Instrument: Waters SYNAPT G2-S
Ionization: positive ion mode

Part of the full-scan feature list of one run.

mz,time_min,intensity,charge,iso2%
223.094,5.49,2.7e3,-,-
239.059,5.49,9.7e2,-,-
295.189,5.49,8.6e2,-,-
331.208,5.49,5.3e2,-,-
145.931,5.49,5.0e2,-,-
124.956,5.49,3.5e2,-,-
121.066,5.56,1.5e3,-,-
153.070,5.56,4.1e2,-,-
147.044,5.56,3.7e2,-,-
215.143,5.56,3.4e2,-,-
267.120,5.62,2.0e3,-,-
425.141,5.62,1.7e3,1,-
473.198,5.62,1.0e3,-,-
245.097,5.62,8.1e2,-,-
107.050,5.62,6.3e2,-,-
237.076,5.62,5.3e2,-,-
231.100,5.62,4.5e2,-,-
116.976,5.62,2.6e2,-,-
229.086,5.70,6.7e2,-,-
483.148,5.76,1.6e3,-,-
486.231,5.76,1.2e3,-,-
285.184,5.76,9.9e2,-,-
181.073,5.76,7.4e2,-,-
179.918,5.76,4.5e2,-,-
125.097,5.82,2.0e3,-,-
401.176,5.90,7.8e2,-,-
155.086,5.96,2.6e3,-,-
175.112,5.96,2.3e3,-,-
530.250,5.96,1.5e3,-,-
179.070,5.96,1.0e3,-,-
165.128,5.96,8.1e2,-,-
217.122,6.04,2.6e3,-,-
453.170,6.04,2.3e3,-,-
205.122,6.04,2.0e3,-,-
467.188,6.04,1.9e3,-,-
173.097,6.04,1.7e3,-,-
120.082,6.04,1.5e3,-,-
137.061,6.04,1.4e3,-,-
138.092,6.04,9.7e2,-,-
219.102,6.04,5.1e2,-,-
219.175,6.10,2.4e3,-,-
499.214,6.10,2.3e3,-,-
481.213,6.10,1.6e3,-,-
236.169,6.10,1.1e3,-,-
118.066,6.18,2.1e3,-,-
339.178,6.18,1.5e3,-,-
177.091,6.18,1.5e3,-,-
217.122,6.18,1.4e3,-,-
223.097,6.18,1.3e3,-,-
163.076,6.24,2.6e3,-,-
107.086,6.24,2.5e3,-,-
133.065,6.24,1.9e3,-,-
237.111,6.24,1.8e3,-,-
193.086,6.24,1.3e3,-,-
215.107,6.24,1.2e3,-,-
205.159,6.30,2.4e3,-,-
221.154,6.30,2.4e3,-,-
187.148,6.30,2.1e3,-,-
429.174,6.30,1.6e3,-,-
203.143,6.30,1.5e3,-,-
194.118,6.30,1.3e3,-,-
213.128,6.30,1.0e3,-,-
199.112,6.30,8.5e2,-,-
491.265,6.38,2.6e3,-,-
281.173,6.38,2.6e3,-,-
167.086,6.38,2.5e3,-,-
395.239,6.38,2.3e3,-,-
232.997,6.38,1.8e3,-,-
397.255,6.38,1.8e3,-,-
281.136,6.38,1.8e3,-,-
171.118,6.38,1.7e3,-,-
137.097,6.38,1.7e3,-,-
239.164,6.38,1.7e3,-,-
209.117,6.38,1.2e3,-,-
290.176,6.38,1.1e3,-,-
133.102,6.44,2.8e3,-,-
151.112,6.44,2.5e3,-,-
172.976,6.44,1.9e3,-,-
229.142,6.44,1.9e3,-,-
249.185,6.44,1.7e3,-,-
293.172,6.44,1.3e3,-,-
107.050,6.44,1.0e3,-,-
399.199,6.44,1.0e3,-,-
191.144,6.44,9.9e2,-,-
279.157,6.52,2.6e3,-,-
451.157,6.52,2.3e3,-,-
177.128,6.52,2.1e3,-,-
381.189,6.52,1.8e3,-,-
401.214,6.52,1.3e3,-,-
397.184,6.52,1.3e3,-,-
195.138,6.52,1.1e3,-,-
323.183,6.58,2.7e3,-,-
135.081,6.58,2.6e3,-,-
411.235,6.58,2.4e3,-,-
185.133,6.58,2.3e3,-,-
427.194,6.58,2.2e3,-,-
247.169,6.58,2.0e3,-,-
189.128,6.58,2.0e3,-,-
353.194,6.58,1.9e3,-,-
377.194,6.58,1.8e3,-,-
